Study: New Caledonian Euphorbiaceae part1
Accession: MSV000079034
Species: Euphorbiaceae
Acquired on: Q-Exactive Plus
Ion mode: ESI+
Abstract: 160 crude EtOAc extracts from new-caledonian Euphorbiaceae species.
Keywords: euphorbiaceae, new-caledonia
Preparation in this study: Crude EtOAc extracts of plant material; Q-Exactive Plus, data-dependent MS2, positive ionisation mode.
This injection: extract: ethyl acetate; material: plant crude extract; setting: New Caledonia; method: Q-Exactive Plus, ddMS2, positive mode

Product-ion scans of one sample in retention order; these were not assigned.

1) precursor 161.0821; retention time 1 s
strong (>30%): 93.045 120.056 121.064 161.082
medium (5-30%): 54.034 68.050 69.045 79.029 92.050 95.061 96.045 108.056 111.056 119.061 134.071 136.051
weak (<5%): 66.035 67.029 87.047 105.045 107.060 139.897

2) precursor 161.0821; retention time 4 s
strong (>30%): 68.050 93.045 120.056 121.064 161.082
medium (5-30%): 54.034 67.030 69.045 79.029 92.050 95.061 96.045 108.056 111.055 119.061 134.071
weak (<5%): 65.074 107.061 110.060

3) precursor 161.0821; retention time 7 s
strong (>30%): 68.050 93.045 120.056 121.064 161.082
medium (5-30%): 54.034 67.030 69.045 79.029 92.050 94.053 95.061 96.045 108.056 111.055 119.060 134.071
weak (<5%): 66.034 91.990 147.813

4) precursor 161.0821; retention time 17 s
strong (>30%): 68.050 93.045 120.056 121.064 161.082
medium (5-30%): 54.035 69.045 79.030 94.053 95.061 96.045 107.061 108.056 111.056 119.060 134.071 136.050
weak (<5%): 92.050

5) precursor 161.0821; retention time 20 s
strong (>30%): 68.050 93.045 120.056 161.082
medium (5-30%): 54.035 67.030 79.029 92.050 95.061 96.045 108.056 111.055 119.060 121.064 134.071
weak (<5%): 58.890 61.934 66.034 69.045 94.040 94.053 119.086 136.050

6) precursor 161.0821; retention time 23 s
strong (>30%): 93.045 120.056 161.082
medium (5-30%): 54.034 67.030 68.050 69.046 79.030 92.050 95.061 96.045 119.060 121.064 134.071

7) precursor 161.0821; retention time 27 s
strong (>30%): 68.050 93.045 120.056 161.082
medium (5-30%): 78.035 79.029 92.050 95.061 96.045 108.056 111.056 119.060 121.064 134.071
weak (<5%): 69.045 107.061

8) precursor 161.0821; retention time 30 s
strong (>30%): 68.050 93.045 120.056 134.071 161.082
medium (5-30%): 54.034 57.070 69.045 79.029 95.061 96.045 110.060 111.055 119.060 121.064
weak (<5%): 119.086 120.122

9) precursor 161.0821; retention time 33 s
strong (>30%): 68.050 93.045 120.056 161.083
medium (5-30%): 54.035 79.029 92.050 95.061 96.045 105.070 119.060 121.063 131.051 134.071

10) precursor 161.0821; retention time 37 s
strong (>30%): 68.050 93.045 120.056 161.082
medium (5-30%): 54.034 79.030 95.061 96.045 107.060 111.056 119.060 121.063 134.071
weak (<5%): 105.046 147.182

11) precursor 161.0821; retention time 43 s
strong (>30%): 68.050 93.045 120.056 161.082
medium (5-30%): 69.045 79.030 80.050 95.061 96.045 105.071 108.056 119.061 121.064 134.071

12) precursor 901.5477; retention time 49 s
strong (>30%): 545.218
medium (5-30%): 499.213 501.235 517.223 518.229 529.223 535.237 546.221 555.202 573.212 574.217 605.239
weak (<5%): 69.070 81.070 83.086 473.197 500.223 527.207 530.227 563.227 577.242

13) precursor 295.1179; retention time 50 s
strong (>30%): 109.065 137.060 149.096 295.118
medium (5-30%): 121.065 121.101 137.096 157.101 159.080 159.117 161.096 162.104 163.111 165.091 173.096 175.112 177.091 179.107 185.096 187.076 189.091 191.107 201.091 203.107 207.102 221.118 231.101 259.097

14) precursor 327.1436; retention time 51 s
strong (>30%): 139.075 149.096 151.112 177.091 179.107 191.071 191.107 219.102 233.117 295.118 327.144
medium (5-30%): 149.060 163.075 163.112 165.092 175.112 177.055 180.114 181.122 185.097 187.112 189.091 193.122 203.106 207.102 215.107 231.102 309.133

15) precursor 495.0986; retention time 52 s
strong (>30%): 150.951 168.962 192.962
medium (5-30%): 61.011 134.956 164.967 178.946 182.977 187.075 210.973 215.070 216.995 221.965 232.989 235.005 244.992 247.005 249.021 261.021 263.000 265.016 272.987 275.037 279.032 297.043 331.027 351.052 381.062

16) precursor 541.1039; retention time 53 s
strong (>30%): 63.929 150.951 192.962 477.086
medium (5-30%): 61.011 90.948 164.966 168.962 175.112 182.977 187.075 191.107 191.954 217.086 232.991 245.997 264.008 271.979 272.986 331.027 367.042 368.053 381.064 399.077 427.066 445.080 446.079 525.529

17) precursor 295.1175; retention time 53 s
strong (>30%): 109.065 137.060 149.096 187.075 295.117
medium (5-30%): 81.070 121.101 145.101 159.080 159.117 161.096 162.104 163.075 173.096 175.111 177.091 185.096 187.111 191.106 201.090 203.107 207.102 213.092 225.886 231.101 234.988 249.112 259.096

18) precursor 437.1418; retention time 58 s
strong (>30%): 437.142
medium (5-30%): 393.115
weak (<5%): 58.933 149.023 153.961 160.068 186.022 292.285 365.434 394.120

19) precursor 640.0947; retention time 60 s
strong (>30%): 150.951 168.961 185.965 205.969 254.976 289.987
medium (5-30%): 55.935 167.954 178.946 179.987 180.961 191.954 195.983 196.957 207.982 220.017 223.979 225.993 233.997 237.993 256.994 264.008 270.001 276.046 288.044 301.990 304.039 445.061

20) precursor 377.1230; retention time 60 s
strong (>30%): 95.050 153.055 163.075 175.075 191.070 207.065 219.065
medium (5-30%): 64.001 67.055 83.049 111.044 113.060 123.044 135.044 135.080 149.060 161.060 179.070 189.055 201.055 203.070 229.086 267.103 269.116 285.112 295.097 313.107 359.112

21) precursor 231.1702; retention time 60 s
strong (>30%): 114.092
medium (5-30%): 55.055 131.118 213.160 214.144
weak (<5%): 101.060 115.095

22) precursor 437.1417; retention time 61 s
strong (>30%): 437.142
medium (5-30%): 63.919 393.115
weak (<5%): 52.045 60.020 134.994 149.023 168.812 262.096 275.060 372.856

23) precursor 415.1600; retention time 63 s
strong (>30%): 95.049 97.065 109.065 111.044 125.060 137.060 151.075 169.086 179.070 187.075 197.081 201.091 207.102 209.080 225.075 333.133
medium (5-30%): 69.070 115.039 123.044 135.080 149.096 153.054 165.055 177.091 181.086 183.066 269.117 287.127

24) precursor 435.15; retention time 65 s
strong (>30%): 153.055 165.055 183.065 219.065
medium (5-30%): 61.029 69.034 85.029 97.029 137.060 141.055 177.055 179.070 191.071 207.065 237.076
weak (<5%): 87.045 91.040 127.040 154.058 189.055 231.065

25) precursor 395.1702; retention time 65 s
strong (>30%): 173.096 179.107 201.091 217.122 227.107 255.138
medium (5-30%): 145.101 159.080 171.080 185.097 187.112 189.091 191.107 193.122 197.096 199.112 205.086 209.133 211.112 213.091 215.106 237.128 253.122 255.101 271.133 273.148 281.118 301.143

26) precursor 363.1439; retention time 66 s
strong (>30%): 149.096 161.096 187.075
medium (5-30%): 83.050 99.044 105.070 111.044 121.065 133.101 141.055 143.085 145.101 147.081 157.101 159.080 173.096 175.075 177.091 185.096 189.091 197.096 201.091 211.113 213.091 225.127 237.127 253.123 299.128

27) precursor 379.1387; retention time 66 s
strong (>30%): 121.065 149.096 161.096
medium (5-30%): 97.029 121.101 133.101 145.101 147.080 159.080 173.096 175.075 177.091 185.096 187.075 189.091 195.065 197.096 199.111 201.091 209.096 213.091 215.107 225.127 227.107 241.122 253.122 269.117 315.123

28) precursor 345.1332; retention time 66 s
strong (>30%): 137.060 189.091
medium (5-30%): 143.085 145.065 145.101 159.080 161.060 169.101 171.080 173.096 179.086 185.096 187.075 197.096 201.091 209.132 213.091 215.106 237.127 239.106 253.122 255.102 255.137 265.086 267.101 283.133 299.127 301.144

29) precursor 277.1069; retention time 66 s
strong (>30%): 187.075 201.091
medium (5-30%): 128.062 143.085 173.060 173.096 183.080 185.060 185.096 189.091 205.086
weak (<5%): 79.022 145.101 167.085 179.070 188.079 195.065 202.095 203.107 213.091 219.101

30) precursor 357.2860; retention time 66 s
strong (>30%): 114.091 131.118 227.175 244.202 340.259 357.286
medium (5-30%): 96.081 209.165 226.191 322.249 339.275
weak (<5%): 113.107 228.179
